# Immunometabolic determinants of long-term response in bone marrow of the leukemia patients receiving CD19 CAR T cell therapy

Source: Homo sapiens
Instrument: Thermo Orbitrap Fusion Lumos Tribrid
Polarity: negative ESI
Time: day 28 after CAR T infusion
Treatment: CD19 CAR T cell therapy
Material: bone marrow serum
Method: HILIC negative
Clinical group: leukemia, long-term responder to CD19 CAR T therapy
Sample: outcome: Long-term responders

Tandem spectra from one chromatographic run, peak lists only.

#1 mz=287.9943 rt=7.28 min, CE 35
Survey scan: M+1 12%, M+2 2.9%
> 25 %:
59.0134; 124.1213
≤ 25 %:
206.1241

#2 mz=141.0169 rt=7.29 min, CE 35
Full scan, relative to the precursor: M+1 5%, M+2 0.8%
> 25 %:
59.0135; 60.0168

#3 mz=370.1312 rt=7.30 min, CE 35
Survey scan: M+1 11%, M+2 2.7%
> 25 %:
124.1213; 206.1241
≤ 25 %:
59.0134; 141.0163

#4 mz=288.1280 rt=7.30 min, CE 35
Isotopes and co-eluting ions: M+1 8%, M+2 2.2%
> 25 %:
124.1213
≤ 25 %:
59.0134; 206.1241

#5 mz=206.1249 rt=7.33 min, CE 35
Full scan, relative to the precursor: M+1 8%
> 25 %:
124.1213
≤ 25 %:
59.0134

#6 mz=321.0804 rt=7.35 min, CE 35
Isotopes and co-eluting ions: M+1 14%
> 25 %:
59.0134; 141.0163

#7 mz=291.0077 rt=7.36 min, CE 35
> 25 %:
59.0134; 127.0006
≤ 25 %:
141.0163

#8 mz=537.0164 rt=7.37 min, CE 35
> 25 %:
127.0007; 141.0163
≤ 25 %:
209.0033; 223.0193; 291.0063; 305.0224

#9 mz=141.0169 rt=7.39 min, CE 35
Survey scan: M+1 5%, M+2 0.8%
> 25 %:
59.0134

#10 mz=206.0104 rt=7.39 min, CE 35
> 25 %:
79.9569; 124.0068; 124.1213
≤ 25 %:
59.0134

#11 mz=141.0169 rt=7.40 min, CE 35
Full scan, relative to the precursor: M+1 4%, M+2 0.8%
> 25 %:
59.0134; 60.0168

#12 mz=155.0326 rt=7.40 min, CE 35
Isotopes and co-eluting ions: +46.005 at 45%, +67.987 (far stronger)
> 25 %:
59.0134; 73.0291

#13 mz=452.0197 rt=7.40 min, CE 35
> 25 %:
124.0068; 124.1213; 206.0096; 206.1241
≤ 25 %:
59.0134; 141.0163

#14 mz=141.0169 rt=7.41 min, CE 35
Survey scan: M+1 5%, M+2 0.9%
> 25 %:
59.0134; 61.0177
≤ 25 %:
60.0168

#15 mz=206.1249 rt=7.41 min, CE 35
> 25 %:
124.0068; 124.1213
≤ 25 %:
59.0134; 79.9569

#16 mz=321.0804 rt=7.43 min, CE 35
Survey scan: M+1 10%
> 25 %:
59.0134; 141.0162

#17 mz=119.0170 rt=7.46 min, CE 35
> 25 %:
59.0134

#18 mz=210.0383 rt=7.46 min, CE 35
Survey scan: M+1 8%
> 25 %:
128.0347

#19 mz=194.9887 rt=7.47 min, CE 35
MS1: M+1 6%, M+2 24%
> 25 %:
59.0134; 68.9953; 112.9850
≤ 25 %:
101.0015

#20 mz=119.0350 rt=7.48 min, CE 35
> 25 %:
59.0134

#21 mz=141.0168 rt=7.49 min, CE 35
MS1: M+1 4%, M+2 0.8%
> 25 %:
59.0134

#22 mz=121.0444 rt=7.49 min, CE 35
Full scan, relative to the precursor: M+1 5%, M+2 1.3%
> 25 %:
77.0542
≤ 25 %:
59.0134; 61.0177; 121.0439

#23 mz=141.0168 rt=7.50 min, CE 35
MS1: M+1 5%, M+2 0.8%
> 25 %:
59.0134; 60.0168

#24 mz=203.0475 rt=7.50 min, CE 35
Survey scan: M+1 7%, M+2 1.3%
> 25 %:
77.0542; 121.0438
≤ 25 %:
102.0271

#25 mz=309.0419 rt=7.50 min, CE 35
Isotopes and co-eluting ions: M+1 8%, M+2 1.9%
> 25 %:
143.0258
≤ 25 %:
77.0542; 123.0027; 309.0412

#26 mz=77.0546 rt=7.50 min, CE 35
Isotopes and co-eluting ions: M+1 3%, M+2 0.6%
> 25 %:
59.0134; 77.0542

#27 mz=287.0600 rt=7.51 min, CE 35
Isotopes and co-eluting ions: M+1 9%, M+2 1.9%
> 25 %:
77.0542; 121.0439
≤ 25 %:
102.0271

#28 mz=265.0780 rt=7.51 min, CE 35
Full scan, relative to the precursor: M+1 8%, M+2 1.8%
> 25 %:
77.0542; 121.0439
≤ 25 %:
102.0271

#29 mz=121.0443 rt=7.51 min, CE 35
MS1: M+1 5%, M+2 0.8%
> 25 %:
77.0542; 78.0575
≤ 25 %:
103.0304

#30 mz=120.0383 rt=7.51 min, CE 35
> 25 %:
59.0135; 60.0168
≤ 25 %:
76.0479
